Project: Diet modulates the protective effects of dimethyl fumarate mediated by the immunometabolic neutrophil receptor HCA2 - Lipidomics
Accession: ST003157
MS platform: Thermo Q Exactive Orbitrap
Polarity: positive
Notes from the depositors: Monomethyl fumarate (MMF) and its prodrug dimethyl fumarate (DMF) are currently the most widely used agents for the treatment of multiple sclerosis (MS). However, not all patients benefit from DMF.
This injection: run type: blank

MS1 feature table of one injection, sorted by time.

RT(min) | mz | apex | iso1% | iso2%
7.07 | 355.283 | 8.6e4 | 24 | -
7.07 | 955.567 | 6.0e4 | 64 | -
7.07 | 544.455 | 5.7e4 | 40 | -
7.07 | 1419.728 | 3.3e4 | - | -
7.07 | 1175.773 | 3.2e4 | 77 | -
7.07 | 1251.834 | 2.9e4 | - | -
7.07 | 778.226 | 2.4e4 | - | -
7.09 | 1226.805 | 2.7e5 | 82 | 36
7.09 | 537.353 | 5.9e4 | 35 | -
7.09 | 1229.728 | 5.7e4 | 91 | -
7.09 | 327.252 | 3.3e4 | - | -
7.09 | 710.615 | 2.4e4 | 44 | -
7.11 | 1247.736 | 9.6e4 | 73 | 37
7.11 | 461.360 | 5.0e4 | - | -
7.11 | 1300.740 | 2.8e4 | 86 | -
7.16 | 896.539 | 1.7e5 | 43 | 12
7.16 | 964.526 | 3.8e4 | 51 | -
7.20 | 790.248 | 1.3e5 | 72 | 56
7.20 | 415.222 | 4.1e4 | 24 | -
7.22 | 366.373 | 9.3e4 | 28 | -
7.25 | 388.355 | 3.5e4 | 27 | -
7.27 | 553.390 | 6.7e4 | 32 | -
7.27 | 600.448 | 3.7e4 | 37 | -
7.27 | 531.408 | 2.9e4 | 34 | -
7.29 | 605.403 | 3.3e4 | 44 | -
7.31 | 823.581 | 9.8e4 | 42 | 15
7.31 | 652.419 | 2.3e4 | - | -
7.33 | 800.593 | 6.4e4 | - | -
7.33 | 891.569 | 3.6e4 | 48 | -
7.33 | 1224.797 | 2.7e4 | 80 | -
7.38 | 550.447 | 7.9e4 | 36 | -
7.38 | 340.357 | 3.9e4 | 25 | -
7.40 | 1212.796 | 1.9e5 | 72 | 36
7.40 | 1217.750 | 1.2e5 | 80 | 38
7.40 | 1233.720 | 5.1e4 | 83 | 47
7.44 | 394.347 | 3.1e4 | 24 | -
7.47 | 859.682 | 6.9e4 | 61 | -
7.47 | 441.334 | 6.7e4 | 31 | -
7.47 | 457.309 | 5.5e4 | 28 | -
7.49 | 1237.792 | 6.7e4 | 83 | 39
7.49 | 1242.747 | 2.5e4 | 74 | 33
7.51 | 760.203 | 2.2e5 | 69 | 49
7.51 | 405.335 | 2.3e4 | - | -
7.54 | 568.441 | 2.3e4 | - | -
7.56 | 616.475 | 2.5e4 | 43 | -
7.58 | 738.650 | 2.2e5 | 47 | 12
7.58 | 760.631 | 5.2e4 | 47 | -
7.65 | 1215.774 | 3.8e4 | 90 | 37
7.67 | 700.236 | 1.2e5 | 66 | 48
7.67 | 497.385 | 1.1e5 | 34 | -
7.67 | 831.669 | 7.2e4 | 44 | 11
7.67 | 542.443 | 5.2e4 | 37 | -
7.70 | 514.412 | 1.8e5 | 34 | 6
7.70 | 465.358 | 4.5e4 | 30 | -
7.70 | 525.416 | 3.1e4 | - | -
7.70 | 610.579 | 3.0e4 | 40 | -
7.70 | 535.341 | 2.7e4 | 32 | -
7.70 | 594.475 | 2.6e4 | 39 | -
7.77 | 607.393 | 1.3e5 | 40 | 10
7.77 | 629.375 | 1.0e5 | 41 | 9
7.77 | 551.330 | 3.2e4 | 38 | -
7.79 | 640.590 | 5.7e4 | 41 | 11
7.82 | 623.388 | 1.1e5 | - | -
7.82 | 645.371 | 3.4e4 | 39 | -
7.84 | 667.451 | 2.2e4 | 34 | -
7.86 | 1194.825 | 3.4e4 | 74 | -
7.86 | 1199.778 | 2.6e4 | 72 | -
7.91 | 701.434 | 2.4e4 | 45 | -
7.94 | 725.585 | 8.5e4 | 41 | 10
7.94 | 679.450 | 4.8e4 | 47 | -
7.94 | 706.206 | 2.3e4 | 61 | 60
7.96 | 746.614 | 6.3e4 | 39 | -
7.96 | 583.413 | 2.2e4 | 43 | -
7.98 | 724.633 | 2.6e5 | 47 | 10
7.98 | 545.457 | 4.3e4 | 49 | -
7.98 | 562.484 | 3.7e4 | 35 | -
7.98 | 747.705 | 3.6e4 | 41 | -
8.00 | 474.313 | 2.0e5 | 26 | 5
8.00 | 624.394 | 1.7e5 | 42 | 11
8.00 | 631.497 | 1.6e5 | 44 | 11
8.00 | 645.487 | 1.1e5 | 46 | 11
8.00 | 567.439 | 1.1e5 | 36 | 9
8.00 | 644.492 | 5.3e4 | - | -
8.00 | 418.250 | 3.3e4 | - | -
8.00 | 477.394 | 2.7e4 | 37 | -
8.00 | 649.447 | 2.4e4 | - | -
8.03 | 853.850 | 4.9e4 | 56 | -
8.03 | 387.023 | 2.4e4 | - | -
8.05 | 518.961 | 1.2e5 | 74 | -
8.05 | 1036.915 | 9.3e4 | 72 | 23
8.05 | 367.992 | 2.3e4 | - | -
8.07 | 590.599 | 6.0e4 | 43 | -
8.07 | 766.641 | 2.2e4 | - | -
8.12 | 507.403 | 2.7e4 | - | -
8.14 | 780.642 | 3.5e4 | - | -
8.19 | 556.532 | 5.4e4 | 37 | -
8.19 | 630.489 | 3.2e4 | - | -
8.23 | 511.375 | 7.7e4 | 33 | -
8.23 | 645.346 | 5.1e4 | - | -
8.23 | 713.467 | 3.1e4 | 45 | -
8.26 | 551.328 | 1.3e5 | 46 | -
8.26 | 691.484 | 8.5e4 | 52 | -
8.26 | 652.448 | 7.6e4 | 42 | -
8.26 | 767.628 | 3.8e4 | - | -
8.28 | 495.264 | 7.7e4 | - | -
8.28 | 624.417 | 6.1e4 | - | -
8.28 | 789.617 | 3.9e4 | - | -
8.28 | 608.877 | 3.7e4 | - | -
8.28 | 768.630 | 3.4e4 | - | -
8.28 | 730.244 | 2.6e4 | - | -
8.30 | 1213.727 | 1.6e5 | 109 | -
8.30 | 430.914 | 9.4e4 | - | -
8.30 | 512.917 | 8.1e4 | - | -
8.30 | 580.904 | 7.5e4 | - | -
8.30 | 648.892 | 6.4e4 | - | -
8.30 | 702.863 | 6.2e4 | - | -
8.30 | 583.876 | 4.9e4 | - | -
8.30 | 852.856 | 4.6e4 | - | -
8.30 | 812.609 | 4.1e4 | - | -
8.30 | 461.917 | 3.8e4 | - | -
8.30 | 838.839 | 3.7e4 | - | -
8.30 | 458.945 | 3.5e4 | - | -
8.30 | 556.860 | 3.4e4 | - | -
8.30 | 638.862 | 2.9e4 | - | -
8.30 | 452.926 | 2.9e4 | - | -
8.33 | 1267.756 | 2.0e5 | 96 | 38
8.33 | 1195.676 | 2.0e5 | - | -
8.33 | 1194.956 | 1.9e5 | 98 | 40
8.33 | 1195.703 | 1.2e5 | - | -
8.33 | 1403.731 | 1.2e5 | 61 | -
8.33 | 1199.627 | 9.7e4 | - | -
8.33 | 1257.726 | 7.5e4 | - | -
8.33 | 784.862 | 5.6e4 | - | -
8.33 | 1471.715 | 5.0e4 | - | -
8.33 | 554.903 | 4.9e4 | - | -
8.33 | 502.886 | 4.6e4 | - | -
8.33 | 920.839 | 4.1e4 | - | -
8.33 | 472.900 | 3.1e4 | - | -
8.36 | 760.583 | 1.3e5 | - | -
8.36 | 1184.738 | 1.2e5 | 94 | -
8.36 | 1284.742 | 1.1e5 | 96 | 45
8.36 | 298.699 | 1.0e5 | - | -
8.36 | 1195.930 | 9.6e4 | - | -
8.36 | 663.454 | 8.6e4 | - | -
8.36 | 566.889 | 8.5e4 | - | -
8.36 | 298.950 | 8.1e4 | - | -
8.36 | 784.584 | 7.6e4 | - | -
8.36 | 634.876 | 5.7e4 | - | -
8.36 | 736.629 | 4.6e4 | - | -
8.36 | 299.938 | 4.4e4 | - | -
8.36 | 770.850 | 4.2e4 | - | -
8.36 | 515.889 | 4.1e4 | - | -
8.36 | 651.864 | 4.1e4 | - | -
8.36 | 706.848 | 4.0e4 | - | -
8.36 | 300.189 | 3.7e4 | - | -
8.36 | 526.930 | 3.7e4 | - | -
8.36 | 317.189 | 3.5e4 | - | -
8.36 | 303.931 | 3.4e4 | - | -
8.38 | 498.901 | 7.6e4 | - | -
8.38 | 737.636 | 5.9e4 | - | -
8.38 | 716.880 | 5.8e4 | - | -
8.38 | 540.888 | 4.4e4 | - | -
8.38 | 619.286 | 4.3e4 | - | -
8.38 | 675.349 | 3.6e4 | - | -
8.38 | 719.852 | 2.9e4 | - | -
8.38 | 543.114 | 2.5e4 | - | -
8.38 | 304.182 | 2.5e4 | - | -
8.38 | 434.900 | 2.5e4 | - | -
8.40 | 811.602 | 6.0e4 | - | -
8.40 | 447.903 | 4.4e4 | - | -
8.40 | 809.585 | 4.1e4 | - | -
8.40 | 758.220 | 3.1e4 | - | -
8.40 | 391.282 | 3.1e4 | - | -
8.40 | 902.815 | 3.0e4 | - | -
8.43 | 610.538 | 3.2e5 | 32 | -
8.43 | 1214.475 | 2.1e5 | 48 | -
8.43 | 1000.483 | 1.8e5 | 40 | 38
8.43 | 1726.089 | 1.6e5 | 92 | -
8.43 | 864.263 | 1.5e5 | 84 | 93
8.43 | 1282.463 | 1.4e5 | 44 | -
8.43 | 1092.515 | 1.2e5 | 67 | -
8.43 | 1024.528 | 1.1e5 | 57 | -
8.43 | 1228.490 | 1.1e5 | - | -
8.43 | 1068.472 | 1.1e5 | 58 | -
8.43 | 1225.852 | 1.0e5 | - | -
8.43 | 1095.491 | 9.5e4 | - | -
8.43 | 1163.478 | 9.5e4 | 34 | -
8.43 | 1136.458 | 7.7e4 | 83 | -
8.43 | 1231.462 | 7.0e4 | 55 | -
8.43 | 868.524 | 6.9e4 | - | -
8.43 | 1350.449 | 6.0e4 | - | -
8.43 | 1004.495 | 6.0e4 | - | -
8.43 | 1204.446 | 5.7e4 | 67 | -
8.43 | 722.611 | 4.8e4 | - | -
8.43 | 890.512 | 4.2e4 | - | -
8.43 | 692.833 | 3.3e4 | - | -
8.43 | 259.089 | 3.2e4 | - | -
8.43 | 1016.469 | 2.9e4 | - | -
8.45 | 959.515 | 2.9e5 | 58 | -
8.45 | 1146.488 | 2.7e5 | 53 | 21
8.45 | 795.657 | 2.3e5 | 48 | 15
8.45 | 932.497 | 2.0e5 | 61 | 55
8.45 | 851.550 | 1.7e5 | - | -
8.45 | 873.532 | 1.6e5 | - | -
8.45 | 846.595 | 1.4e5 | - | -
8.45 | 1704.105 | 1.2e5 | 84 | -
8.45 | 1682.122 | 1.1e5 | 104 | -
8.45 | 956.541 | 1.0e5 | 57 | -
8.45 | 444.929 | 9.4e4 | - | -
8.45 | 941.519 | 7.4e4 | - | -
8.45 | 1231.741 | 7.3e4 | 64 | -
8.45 | 1017.474 | 6.4e4 | - | -
8.45 | 1161.506 | 6.2e4 | - | -
8.45 | 1009.507 | 6.2e4 | - | -
8.45 | 1272.432 | 6.1e4 | 73 | -
8.45 | 936.508 | 5.6e4 | - | -
8.45 | 1660.136 | 5.5e4 | - | -
8.45 | 1364.464 | 5.5e4 | - | -
8.45 | 608.418 | 5.1e4 | - | -
8.45 | 829.568 | 5.1e4 | - | -
8.45 | 1218.460 | 4.6e4 | - | -
8.45 | 1340.419 | 3.8e4 | - | -
8.45 | 276.194 | 3.5e4 | - | -
8.45 | 875.632 | 3.4e4 | - | -
8.45 | 1032.495 | 3.3e4 | - | -
8.45 | 638.861 | 3.1e4 | - | -
8.47 | 1027.503 | 1.3e5 | 55 | -
8.47 | 1210.807 | 1.1e5 | 106 | 35
8.47 | 720.474 | 7.8e4 | - | -
8.47 | 1296.479 | 7.6e4 | 52 | -
8.47 | 420.885 | 3.3e4 | - | -
8.49 | 780.637 | 5.0e4 | - | -
8.49 | 1070.475 | 2.3e4 | - | -
8.51 | 1327.899 | 2.9e4 | - | -
8.54 | 594.919 | 2.2e4 | - | -
8.57 | 565.386 | 4.6e4 | - | -
8.57 | 471.341 | 4.3e4 | - | -
8.57 | 706.537 | 3.3e4 | - | -
8.63 | 798.695 | 2.5e5 | - | -
8.63 | 806.566 | 2.5e5 | - | -
8.63 | 889.485 | 2.3e5 | - | -
8.63 | 1036.563 | 1.8e5 | - | -
8.65 | 1168.549 | 3.2e5 | - | -
8.65 | 1022.546 | 3.2e5 | - | -
8.65 | 1114.577 | 3.0e5 | - | -
8.65 | 911.619 | 2.9e5 | - | -
8.65 | 919.564 | 1.7e5 | - | -
8.65 | 974.546 | 1.7e5 | - | -
8.65 | 942.590 | 1.7e5 | - | -
8.67 | 860.549 | 1.9e5 | - | -
8.67 | 1026.558 | 1.8e5 | - | -
8.67 | 383.330 | 1.7e5 | - | -
8.71 | 862.605 | 3.2e5 | 98 | -
8.73 | 1049.564 | 2.8e5 | - | -
8.73 | 758.615 | 1.9e5 | - | -
8.73 | 1102.566 | 1.7e5 | - | -
8.79 | 1182.565 | 2.0e5 | - | -
8.79 | 566.474 | 1.6e5 | - | -
8.82 | 733.554 | 8.8e4 | - | -
8.85 | 1176.889 | 1.9e5 | - | -
8.87 | 1189.837 | 2.2e5 | 99 | -
8.87 | 1142.393 | 2.1e5 | - | -
8.87 | 829.567 | 2.0e5 | 68 | -
8.87 | 1593.546 | 1.4e5 | - | -
8.87 | 1208.462 | 1.3e5 | - | -
8.87 | 1498.109 | 9.4e4 | - | -
8.87 | 545.455 | 8.5e4 | - | -
8.89 | 1524.661 | 2.8e5 | 57 | -
8.89 | 886.446 | 2.0e5 | - | -
8.89 | 916.480 | 1.9e5 | 60 | -
8.89 | 1523.152 | 1.9e5 | - | -
8.89 | 899.455 | 1.5e5 | - | -
8.89 | 877.474 | 1.4e5 | - | -
8.89 | 1257.822 | 1.2e5 | - | -
8.89 | 802.495 | 1.2e5 | - | -
8.89 | 1197.830 | 1.2e5 | - | -
8.89 | 807.568 | 1.1e5 | - | -
8.89 | 998.484 | 9.7e4 | - | -
8.89 | 967.442 | 8.1e4 | - | -
8.91 | 1539.057 | 2.9e5 | 132 | -
8.91 | 1754.017 | 2.8e5 | 88 | -
8.91 | 2242.686 | 2.7e5 | - | -
8.91 | 1920.375 | 2.4e5 | - | -
8.91 | 848.492 | 2.4e5 | 53 | -
8.91 | 1500.130 | 2.2e5 | - | -
8.91 | 1007.473 | 2.0e5 | - | -
8.91 | 569.379 | 2.0e5 | - | -
8.91 | 1675.998 | 2.0e5 | - | -
8.91 | 1584.551 | 2.0e5 | - | -
8.91 | 1541.068 | 1.9e5 | - | -
8.91 | 571.595 | 1.9e5 | - | -
8.91 | 1612.019 | 1.6e5 | - | -
8.91 | 862.508 | 1.3e5 | - | -
8.91 | 954.435 | 1.2e5 | - | -
8.91 | 1197.768 | 1.2e5 | - | -
8.91 | 1743.987 | 1.2e5 | - | -
8.91 | 1167.787 | 1.2e5 | - | -
8.91 | 796.477 | 1.2e5 | - | -
8.91 | 898.536 | 9.7e4 | - | -
8.91 | 1634.030 | 8.6e4 | - | -
8.91 | 299.257 | 7.7e4 | - | -
8.93 | 1635.032 | 3.2e5 | 118 | -
8.93 | 1608.010 | 2.6e5 | 93 | 79
8.93 | 853.502 | 2.5e5 | - | -
8.93 | 1202.284 | 2.4e5 | 151 | -
8.93 | 1236.275 | 2.3e5 | 118 | -
8.93 | 1544.038 | 2.0e5 | 74 | -
8.93 | 1155.340 | 1.9e5 | 197 | -
8.93 | 1075.460 | 1.7e5 | - | -
8.93 | 706.538 | 1.7e5 | - | -
8.93 | 1822.003 | 1.4e5 | 144 | -
8.93 | 1143.450 | 1.4e5 | - | -
8.93 | 870.489 | 8.4e4 | - | -
8.93 | 1118.431 | 6.6e4 | - | -
8.95 | 939.487 | 3.1e5 | 55 | -
8.95 | 1072.487 | 2.8e5 | 58 | -
8.95 | 980.455 | 2.4e5 | 47 | 48
8.95 | 1270.772 | 1.9e5 | 80 | -
8.95 | 984.465 | 1.6e5 | - | -
8.95 | 804.548 | 1.3e5 | 80 | -
8.95 | 1210.776 | 1.0e5 | 143 | -
8.95 | 547.398 | 9.6e4 | - | -
8.95 | 829.562 | 7.7e4 | - | -
8.95 | 570.618 | 7.7e4 | - | -
8.99 | 1048.444 | 1.7e5 | - | -
8.99 | 921.491 | 1.7e5 | - | -
8.99 | 929.458 | 1.4e5 | - | -
8.99 | 966.524 | 9.0e4 | - | -
9.04 | 2243.697 | 3.2e5 | - | -
9.04 | 570.583 | 3.2e5 | - | -
9.04 | 1140.475 | 2.3e5 | 43 | -
9.04 | 1194.447 | 1.9e5 | 47 | -
9.04 | 1262.436 | 1.4e5 | - | -
9.04 | 1116.429 | 1.4e5 | - | -
9.04 | 1330.423 | 9.3e4 | - | -
9.04 | 776.250 | 6.9e4 | - | -
9.07 | 1497.107 | 2.9e5 | 86 | 35
9.07 | 568.534 | 2.4e5 | - | -
9.07 | 745.567 | 1.8e5 | - | -
9.07 | 346.332 | 1.7e5 | - | -
9.07 | 774.252 | 1.5e5 | - | -
9.07 | 338.341 | 1.2e5 | - | -
9.07 | 1184.418 | 1.1e5 | - | -
9.07 | 371.239 | 1.0e5 | - | -
9.07 | 406.329 | 9.4e4 | - | -
9.07 | 573.447 | 8.5e4 | - | -
9.07 | 1130.448 | 7.2e4 | - | -
9.07 | 664.457 | 7.1e4 | - | -
9.07 | 910.619 | 5.9e4 | - | -
9.07 | 954.560 | 5.3e4 | - | -
9.07 | 820.584 | 4.2e4 | - | -
9.07 | 461.920 | 2.9e4 | - | -
9.09 | 810.599 | 2.9e5 | 48 | -
9.09 | 1522.061 | 1.2e5 | - | -
9.09 | 444.930 | 1.1e5 | - | -
9.09 | 757.564 | 9.9e4 | - | -
9.09 | 965.593 | 8.8e4 | - | -
9.09 | 443.102 | 8.5e4 | - | -
9.09 | 752.663 | 8.5e4 | - | -
9.09 | 753.666 | 8.2e4 | - | -
9.09 | 978.607 | 7.6e4 | - | -
9.09 | 716.881 | 7.3e4 | - | -
9.09 | 730.545 | 6.2e4 | - | -
9.09 | 886.575 | 5.5e4 | - | -
9.09 | 458.946 | 4.5e4 | - | -
9.09 | 526.933 | 3.7e4 | - | -
9.09 | 317.192 | 3.7e4 | - | -
9.12 | 1203.184 | 1.8e5 | 98 | -
9.12 | 804.830 | 1.7e5 | 68 | -
9.12 | 634.876 | 1.1e5 | - | -
9.12 | 457.414 | 1.1e5 | - | -
9.12 | 430.914 | 1.1e5 | - | -
9.12 | 411.432 | 1.0e5 | - | -
9.12 | 556.531 | 8.4e4 | - | -
9.12 | 498.902 | 7.9e4 | - | -
9.12 | 302.938 | 5.6e4 | - | -
9.12 | 463.375 | 5.5e4 | - | -
9.12 | 502.888 | 5.3e4 | - | -
9.12 | 515.892 | 5.2e4 | - | -
9.12 | 583.879 | 5.0e4 | - | -
9.12 | 475.130 | 4.3e4 | - | -
9.12 | 662.906 | 4.2e4 | - | -
9.12 | 447.905 | 3.7e4 | - | -
9.12 | 570.877 | 3.4e4 | - | -
9.14 | 595.573 | 1.6e5 | 35 | -
9.14 | 697.551 | 1.2e5 | 46 | -
9.14 | 566.889 | 1.1e5 | - | -
9.14 | 580.905 | 9.8e4 | - | -
9.14 | 648.893 | 7.9e4 | - | -
9.14 | 702.865 | 7.2e4 | - | -
9.14 | 651.568 | 7.0e4 | - | -
9.14 | 836.615 | 5.2e4 | - | -
9.14 | 778.542 | 4.9e4 | - | -
9.14 | 517.426 | 4.6e4 | - | -
9.14 | 594.921 | 4.0e4 | - | -
9.14 | 488.872 | 4.0e4 | - | -
9.14 | 706.851 | 3.9e4 | - | -
9.14 | 624.849 | 3.8e4 | - | -
9.14 | 597.895 | 3.7e4 | - | -
9.14 | 787.840 | 3.2e4 | - | -
